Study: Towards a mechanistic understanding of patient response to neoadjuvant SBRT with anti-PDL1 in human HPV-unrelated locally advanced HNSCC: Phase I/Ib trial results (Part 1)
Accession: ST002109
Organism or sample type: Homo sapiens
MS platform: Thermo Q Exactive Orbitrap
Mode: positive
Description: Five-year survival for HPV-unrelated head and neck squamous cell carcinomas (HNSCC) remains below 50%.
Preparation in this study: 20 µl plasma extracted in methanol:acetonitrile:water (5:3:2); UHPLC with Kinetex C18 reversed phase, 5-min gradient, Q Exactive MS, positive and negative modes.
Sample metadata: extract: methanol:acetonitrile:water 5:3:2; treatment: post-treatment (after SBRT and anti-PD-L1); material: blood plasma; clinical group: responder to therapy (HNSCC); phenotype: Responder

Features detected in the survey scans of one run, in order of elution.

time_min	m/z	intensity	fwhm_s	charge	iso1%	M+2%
2.79	546.353	1.1e4	11	-	-	-
2.79	240.232	1.1e4	12	-	-	-
2.79	824.555	1.1e4	10	-	-	-
2.79	758.568	1.1e5	8	-	-	-
2.79	747.572	7.5e4	8	-	-	-
2.79	780.551	5.1e4	8	1	61	-
2.79	90.977	4.8e4	15	-	-	-
2.79	146.117	4.1e4	4	-	-	-
2.79	749.587	2.7e4	8	-	-	-
2.79	721.556	2.6e4	12	-	-	-
2.79	796.580	2.2e4	11	1	48	-
2.79	840.525	2.0e4	14	-	-	-
2.79	112.896	2.0e4	2	-	-	-
2.79	269.226	1.9e4	2	-	-	-
2.79	173.079	1.7e4	8	-	-	-
2.79	785.651	1.7e4	4	-	-	-
2.79	744.552	1.4e4	7	-	-	-
2.79	771.571	1.3e4	11	-	-	-
2.79	342.336	1.2e4	7	-	-	-
2.79	675.542	1.2e4	12	-	-	-
2.79	236.998	1.0e4	6	-	-	-
2.79	227.154	8.7e3	5	-	-	-
2.79	759.635	8.2e3	3	-	-	-
2.79	750.542	7.7e3	3	-	-	-
2.80	104.107	3.0e5	3	1	5	-
2.80	281.165	8.4e3	4	-	-	-
2.80	86.072	7.0e3	3	-	-	-
2.81	134.045	7.2e3	5	-	-	-
2.81	144.138	6.1e3	5	-	-	-
2.81	184.957	7.5e3	3	-	-	-
2.81	194.140	6.8e3	4	-	-	-
2.83	83.082	2.7e4	9	-	-	-
2.83	83.041	1.1e4	2	-	-	-
2.83	269.211	9.3e3	3	-	-	-
2.83	694.634	8.2e3	4	-	-	-
2.83	159.083	7.6e3	3	-	-	-
2.83	125.035	6.9e3	4	-	-	-
2.84	132.003	8.5e3	4	-	-	-
2.84	225.139	8.4e3	4	-	-	-
2.84	354.336	1.3e4	2	-	-	-
2.84	72.058	1.2e4	20	-	-	-
2.84	115.076	1.1e4	40	-	-	-
2.84	101.048	9.6e3	4	-	-	-
2.84	102.068	7.9e3	5	-	-	-
2.84	85.061	7.8e3	7	-	-	-
2.84	228.232	7.6e3	4	-	-	-
2.84	154.093	7.0e3	3	-	-	-
2.85	181.026	8.2e3	4	-	-	-
2.85	140.126	7.5e3	5	-	-	-
2.86	162.077	9.2e3	6	-	-	-
2.86	110.035	9.0e3	4	-	-	-
2.86	178.097	7.9e3	4	-	-	-
2.87	82.639	1.8e4	2	-	-	-
2.88	80.949	8.8e4	15	-	-	-
2.88	82.946	3.9e4	15	-	-	-
2.88	268.263	2.1e4	6	-	-	-
2.88	103.087	1.0e4	9	-	-	-
2.88	256.263	2.6e4	3	-	-	-
2.88	132.066	1.3e4	4	-	-	-
2.88	119.082	1.1e4	12	-	-	-
2.88	391.284	8.3e3	5	-	-	-
2.89	224.012	1.2e4	7	-	-	-
2.90	161.078	1.2e4	10	-	-	-
2.90	100.113	1.2e4	14	-	-	-
2.90	561.412	1.1e4	2	-	-	-
2.90	538.150	1.1e4	7	-	-	-
2.90	196.091	1.0e4	2	-	-	-
2.90	125.059	1.0e4	2	-	-	-
2.90	206.058	9.8e3	7	-	-	-
2.90	142.050	9.1e3	10	-	-	-
2.90	245.114	8.7e3	6	-	-	-
2.90	179.056	8.6e3	4	-	-	-
2.90	82.638	2.9e4	3	-	-	-
2.90	83.487	2.7e4	3	-	-	-
2.90	96.922	1.3e4	14	-	-	-
2.90	151.087	9.2e3	4	-	-	-
2.90	140.126	8.3e3	3	-	-	-
2.90	180.113	7.8e3	2	-	-	-
2.91	241.074	9.7e3	3	-	-	-
2.92	282.279	3.3e4	3	-	-	-
2.92	135.003	1.4e4	14	-	-	-
2.92	86.072	8.1e3	4	-	-	-
2.92	101.048	1.2e4	6	-	-	-
2.93	113.060	4.3e4	10	-	-	-
2.93	612.167	1.5e4	13	1	60	-
2.93	757.554	1.4e4	5	-	-	-
2.93	170.081	1.3e4	12	-	-	-
2.93	87.045	1.1e4	20	-	-	-
2.93	109.059	1.1e4	6	-	-	-
2.93	99.045	1.1e4	26	-	-	-
2.93	194.140	1.1e4	3	-	-	-
2.93	155.118	1.0e4	9	-	-	-
2.93	67.030	1.0e4	7	-	-	-
2.93	167.081	9.8e3	4	-	-	-
2.93	236.998	9.4e3	4	-	-	-
2.93	243.099	8.9e3	4	-	-	-
2.93	202.072	8.8e3	3	-	-	-
2.94	469.388	3.4e4	2	-	-	-
2.94	83.040	2.9e4	7	-	-	-
2.94	299.258	1.9e4	3	-	-	-
2.94	366.336	1.8e4	2	-	-	-
2.94	239.133	1.5e4	26	-	-	-
2.94	227.104	1.4e4	7	-	-	-
2.94	840.523	1.2e4	6	-	-	-
2.94	132.987	1.1e4	2	-	-	-
2.94	830.565	9.1e3	6	-	-	-
2.94	230.104	9.0e3	2	-	-	-
2.94	215.104	8.5e3	4	-	-	-
2.94	203.092	8.0e3	2	-	-	-
2.94	115.076	1.2e4	3	-	-	-
2.94	556.173	1.2e4	5	-	-	-
2.94	771.571	1.0e4	7	-	-	-
2.94	168.065	1.0e4	14	-	-	-
2.94	143.045	8.6e3	4	-	-	-
2.94	140.036	7.9e3	5	-	-	-
2.95	84.045	2.4e5	32	-	-	-
2.95	83.081	3.2e4	16	-	-	-
2.95	101.108	1.6e4	12	-	-	-
2.95	139.112	1.0e4	7	-	-	-
2.95	115.095	9.3e3	4	-	-	-
2.95	108.064	8.9e3	4	-	-	-
2.96	725.556	1.2e4	6	-	-	-
2.96	736.574	1.2e4	4	-	-	-
2.96	178.072	8.3e3	2	-	-	-
2.97	157.097	9.0e3	3	-	-	-
2.97	785.652	7.5e3	3	-	-	-
2.98	795.571	2.2e4	5	-	-	-
2.98	783.068	1.6e4	3	-	-	-
2.98	121.975	1.5e4	21	-	-	-
2.98	798.538	1.2e4	5	-	-	-
2.98	154.990	1.2e4	19	-	-	-
2.98	158.964	1.2e4	32	-	-	-
2.98	281.165	9.3e3	3	-	-	-
2.98	595.156	1.7e4	9	-	-	-
2.98	241.074	1.3e4	4	-	-	-
2.99	173.132	2.6e4	2	-	-	-
2.99	354.336	1.7e4	3	-	-	-
2.99	198.185	1.5e4	3	-	-	-
2.99	240.232	1.2e4	6	-	-	-
3.00	226.180	1.0e5	2	-	-	-
3.00	228.196	7.7e4	2	-	-	-
3.00	209.153	5.3e4	3	-	-	-
3.00	408.308	4.9e4	2	-	-	-
3.00	244.191	2.9e4	2	-	-	-
3.00	191.143	2.1e4	2	-	-	-
3.00	208.169	1.6e4	2	-	-	-
3.00	496.420	1.3e4	3	-	-	-
3.00	132.066	1.3e4	8	-	-	-
3.00	241.119	1.1e4	7	-	-	-
3.00	269.211	1.1e4	8	-	-	-
3.00	127.106	1.0e4	2	-	-	-
3.00	153.127	9.9e3	4	-	-	-
3.00	119.053	9.7e3	5	-	-	-
3.00	151.070	9.5e3	3	-	-	-
3.00	125.071	1.6e5	14	-	-	-
3.00	238.130	1.1e5	28	-	-	-
3.00	112.063	1.0e5	14	-	-	-
3.00	82.049	9.2e4	14	-	-	-
3.00	113.060	4.8e4	4	-	-	-
3.00	299.079	1.8e4	15	-	-	-
3.00	189.101	1.3e4	3	-	-	-
3.00	150.086	1.1e4	5	-	-	-
3.00	135.055	1.0e4	4	-	-	-
3.01	219.107	1.6e4	10	-	-	-
3.01	215.104	1.5e4	5	-	-	-
3.01	538.149	1.4e4	5	-	-	-
3.01	137.065	1.0e4	14	-	-	-
3.01	206.058	9.4e3	4	-	-	-
3.01	69.046	1.3e5	27	-	-	-
3.01	156.077	9.7e4	14	-	-	-
3.01	85.068	2.3e4	9	-	-	-
3.01	85.048	1.7e4	7	-	-	-
3.02	73.049	1.6e4	7	-	-	-
3.02	224.067	1.4e4	10	-	-	-
3.02	116.053	8.4e3	4	-	-	-
3.03	281.052	1.6e4	13	-	-	-
3.03	181.026	1.2e4	8	-	-	-
3.03	196.119	1.2e4	13	-	-	-
3.03	115.039	1.2e4	3	-	-	-
3.04	798.538	9.4e3	2	-	-	-
3.04	142.110	8.7e3	3	-	-	-
3.05	556.174	1.7e4	5	-	-	-
3.05	536.165	1.3e4	3	-	-	-
3.05	99.044	1.0e4	3	-	-	-
3.05	228.196	6.0e4	3	-	-	-
3.05	742.535	1.5e4	10	-	-	-
3.06	82.049	1.2e5	3	-	-	-
3.06	244.191	3.4e4	2	-	-	-
3.06	283.263	3.0e4	11	-	-	-
3.06	82.638	2.4e4	8	-	-	-
3.06	109.102	1.8e4	17	-	-	-
3.06	143.045	1.2e4	5	-	-	-
3.06	178.081	9.8e3	4	-	-	-
3.06	227.154	9.4e3	4	-	-	-
3.07	84.045	2.5e5	5	-	-	-
3.07	222.098	1.4e4	12	-	-	-
3.07	391.284	1.4e4	4	-	-	-
3.07	152.071	1.3e4	13	-	-	-
3.07	297.242	1.1e4	4	-	-	-
3.07	113.060	4.9e4	5	-	-	-
3.08	85.068	2.0e4	3	-	-	-
3.08	281.165	1.0e4	3	-	-	-
3.08	186.131	1.5e4	17	-	-	-
3.08	115.039	1.4e4	7	-	-	-
3.08	111.044	1.1e4	7	-	-	-
3.09	104.107	3.0e5	2	-	-	-
3.09	108.081	1.6e4	16	-	-	-
3.10	334.310	2.9e4	3	-	-	-
3.10	161.078	1.5e4	8	-	-	-
3.10	155.118	1.4e4	8	-	-	-
3.10	813.682	1.4e4	4	-	-	-
3.10	164.069	1.8e4	8	-	-	-
3.10	268.263	1.5e4	4	-	-	-
3.10	158.081	1.4e4	20	-	-	-
3.10	234.098	1.4e4	15	-	-	-
3.10	206.140	9.9e3	4	-	-	-
3.11	84.045	3.0e5	10	-	-	-
3.11	100.027	1.9e4	7	-	-	-
3.11	87.045	1.7e4	4	-	-	-
3.11	219.107	1.6e4	5	-	-	-
3.11	192.101	1.5e4	6	-	-	-
3.11	197.067	1.5e4	9	-	-	-
3.11	72.058	1.1e4	5	-	-	-
3.12	130.050	3.0e5	57	-	-	-
3.12	159.076	1.9e5	57	1	8	-
3.12	114.092	1.3e5	20	-	-	-
3.12	141.079	1.0e5	25	-	-	-
3.12	131.082	1.0e5	51	-	-	-
3.12	87.081	6.3e4	14	-	-	-
3.12	105.091	5.8e4	14	-	-	-
3.12	167.101	3.7e4	45	-	-	-
3.12	154.086	2.7e4	16	-	-	-
3.12	256.263	1.8e4	8	-	-	-
3.12	69.071	1.7e4	18	-	-	-
3.12	99.044	1.6e4	7	-	-	-
3.12	150.077	1.4e4	4	-	-	-
3.12	669.175	1.4e4	24	-	-	-
3.12	166.080	1.3e4	3	-	-	-
3.12	168.065	1.3e4	2	-	-	-
3.12	155.056	1.1e4	4	-	-	-
3.12	101.017	3.4e4	20	-	-	-
3.12	102.068	1.3e4	2	-	-	-
3.12	108.064	1.2e4	5	-	-	-
3.13	628.194	9.7e4	2	1	54	41
3.13	798.539	1.6e4	4	-	-	-
3.13	757.554	1.5e4	8	-	-	-
3.13	795.572	1.5e4	6	-	-	-
3.13	524.371	2.0e4	5	-	-	-
3.15	229.120	1.7e4	11	-	-	-
3.15	99.069	1.4e4	10	-	-	-
3.15	142.089	1.4e4	43	-	-	-
3.15	248.059	1.3e4	3	-	-	-
3.15	84.069	1.3e4	4	-	-	-
3.15	128.107	3.1e4	49	-	-	-
3.15	138.055	1.9e4	16	-	-	-
3.15	85.053	1.7e4	12	-	-	-
3.15	114.079	1.2e4	9	-	-	-
3.15	156.065	1.2e4	3	-	-	-
3.16	269.211	1.3e4	3	-	-	-
3.16	135.055	1.3e4	4	-	-	-
3.17	113.091	1.4e4	5	-	-	-
3.17	85.061	1.4e4	3	-	-	-
3.17	164.094	1.5e4	10	-	-	-
3.17	239.104	1.5e4	4	-	-	-
3.18	806.566	5.1e4	2	-	-	-
3.18	198.107	2.3e4	16	-	-	-
3.18	796.580	2.1e4	8	-	-	-
3.18	338.341	1.9e4	3	-	-	-
3.18	595.135	1.8e4	20	-	-	-
3.18	789.615	1.4e4	3	-	-	-
3.18	206.067	1.3e4	5	-	-	-
3.18	203.112	1.3e4	4	-	-	-
3.19	758.568	1.2e5	3	-	-	-
3.19	774.599	6.5e4	9	-	-	-
3.19	769.555	3.1e4	9	-	-	-
3.19	281.247	2.6e4	6	-	-	-
3.19	754.534	2.5e4	7	-	-	-
3.19	110.080	1.9e4	7	-	-	-
3.19	595.156	1.7e4	8	-	-	-
3.19	158.081	1.7e4	4	-	-	-
3.19	72.058	1.6e4	3	-	-	-
3.19	81.054	1.4e4	3	-	-	-
3.19	181.026	1.4e4	4	-	-	-
3.19	102.068	1.3e4	2	-	-	-
3.20	271.226	1.7e4	20	-	-	-
3.20	131.053	1.6e4	24	-	-	-
3.20	245.114	1.6e4	12	-	-	-
3.20	150.077	1.2e4	3	-	-	-
3.22	772.584	5.9e4	7	-	-	-
3.22	356.070	2.3e4	3	-	-	-
3.22	82.638	5.2e4	9	-	-	-
3.22	240.232	2.0e4	8	-	-	-
3.23	106.050	2.7e4	34	-	-	-
3.23	85.068	2.7e4	12	-	-	-
3.23	703.574	5.9e4	4	-	-	-
3.23	83.040	4.5e4	10	-	-	-
3.23	186.087	3.6e4	3	-	-	-
3.23	142.134	3.2e4	9	-	-	-
3.23	524.371	2.5e4	4	-	-	-
3.23	254.248	2.4e4	11	-	-	-
3.23	129.122	2.1e4	2	-	-	-
3.23	125.035	2.1e4	9	-	-	-
3.23	139.123	1.9e4	4	-	-	-
3.23	159.113	1.8e4	3	-	-	-
3.23	130.098	1.7e4	14	-	-	-
3.23	70.041	1.7e4	10	-	-	-
3.23	807.569	1.6e4	5	-	-	-
3.23	178.117	1.5e4	3	-	-	-
3.24	787.603	1.5e5	9	-	-	-
3.24	355.070	6.5e4	28	-	-	-
3.24	748.583	5.8e4	7	-	-	-
3.24	146.117	5.7e4	3	-	-	-
3.24	759.572	4.4e4	7	-	-	-
3.24	431.352	4.2e4	7	-	-	-
3.24	773.587	3.5e4	3	-	-	-
3.24	781.186	2.6e4	3	-	-	-
3.24	798.539	2.5e4	3	-	-	-
3.24	669.621	2.4e4	6	-	-	-
3.24	556.173	2.2e4	5	-	-	-
3.24	248.059	2.0e4	5	-	-	-
3.24	721.556	1.8e4	3	-	-	-
3.24	268.263	1.8e4	5	-	-	-
3.24	741.193	1.8e4	4	-	-	-
3.24	812.614	1.7e4	3	-	-	-
3.25	118.050	1.5e5	56	-	-	-
3.25	168.040	4.5e4	34	-	-	-
3.25	86.037	3.0e4	7	-	-	-
3.25	198.107	2.2e4	7	-	-	-
3.25	85.048	2.1e4	8	-	-	-
3.25	99.045	2.0e4	7	-	-	-
3.25	178.097	1.9e4	20	-	-	-
3.25	108.045	1.8e4	10	-	-	-
3.25	137.095	1.5e4	5	-	-	-
3.25	127.123	1.9e4	11	-	-	-
3.25	453.334	1.6e4	3	-	-	-
3.26	88.096	1.7e4	4	-	-	-
3.26	638.607	1.7e4	5	-	-	-
3.28	103.132	1.8e4	4	-	-	-
3.28	199.180	1.7e4	20	-	-	-
3.28	206.067	1.9e4	8	-	-	-
3.28	127.074	1.8e4	4	-	-	-
3.28	175.061	1.8e4	6	-	-	-
3.29	734.568	1.0e5	11	-	-	-
3.29	668.618	4.6e4	19	-	-	-
3.29	223.988	2.4e4	19	-	-	-
3.29	115.076	2.1e4	13	-	-	-
3.29	338.341	2.1e4	4	-	-	-
3.29	126.074	2.1e4	29	-	-	-
3.29	795.571	1.9e4	10	-	-	-
3.29	391.284	1.9e4	1	-	-	-
3.29	99.069	1.9e4	3	-	-	-
3.29	136.112	1.3e4	3	-	-	-
3.29	102.068	1.3e4	3	-	-	-
3.29	804.550	1.0e5	10	-	-	-
3.29	720.553	4.7e4	3	-	-	-
3.29	840.523	3.3e4	2	-	-	-
3.29	785.582	2.3e4	11	-	-	-
3.30	83.081	4.9e4	21	-	-	-
3.30	154.990	2.5e4	29	-	-	-
3.30	595.156	2.3e4	11	-	-	-
3.30	121.975	2.1e4	16	-	-	-
3.30	124.059	1.9e4	23	-	-	-
3.30	127.062	1.9e4	6	-	-	-
3.30	191.129	1.8e4	7	-	-	-
3.31	73.053	7.4e4	35	-	-	-
3.31	216.088	3.3e4	32	-	-	-
3.31	189.101	2.9e4	17	-	-	-
3.31	119.019	1.5e4	2	-	-	-
3.31	121.040	1.5e4	8	-	-	-
3.31	96.064	7.3e4	34	-	-	-
3.31	83.486	5.1e4	10	-	-	-
3.31	638.336	3.9e4	3	-	-	-
3.31	85.062	2.1e4	4	-	-	-
3.31	106.053	2.1e4	22	-	-	-
3.31	96.081	1.8e4	3	-	-	-
3.31	70.049	1.7e4	9	-	-	-
3.32	519.138	9.4e4	50	-	-	-
3.32	126.055	6.2e4	57	-	-	-
3.32	153.066	2.2e4	18	-	-	-
3.32	259.130	2.1e4	6	-	-	-
3.32	157.097	2.0e4	2	-	-	-
3.32	156.113	1.9e4	15	-	-	-
3.33	86.097	8.9e4	10	-	-	-
3.33	94.066	4.9e4	5	-	-	-
3.33	96.922	3.0e4	3	-	-	-
3.33	108.081	2.9e4	8	-	-	-
3.33	796.579	1.8e4	3	-	-	-
3.33	170.096	1.5e4	4	-	-	-
3.34	188.093	1.3e5	28	-	-	-
3.34	109.040	8.0e4	28	-	-	-
3.34	146.071	7.7e4	33	-	-	-
3.34	113.060	5.4e4	10	-	-	-
3.34	136.074	5.1e4	11	-	-	-
3.34	232.119	4.5e4	28	-	-	-
3.34	230.104	4.2e4	6	-	-	-
3.34	97.053	3.6e4	16	-	-	-
3.34	149.045	3.5e4	32	-	-	-
3.34	86.037	3.5e4	9	-	-	-
3.34	257.114	3.5e4	19	-	-	-
3.34	125.059	3.3e4	29	-	-	-
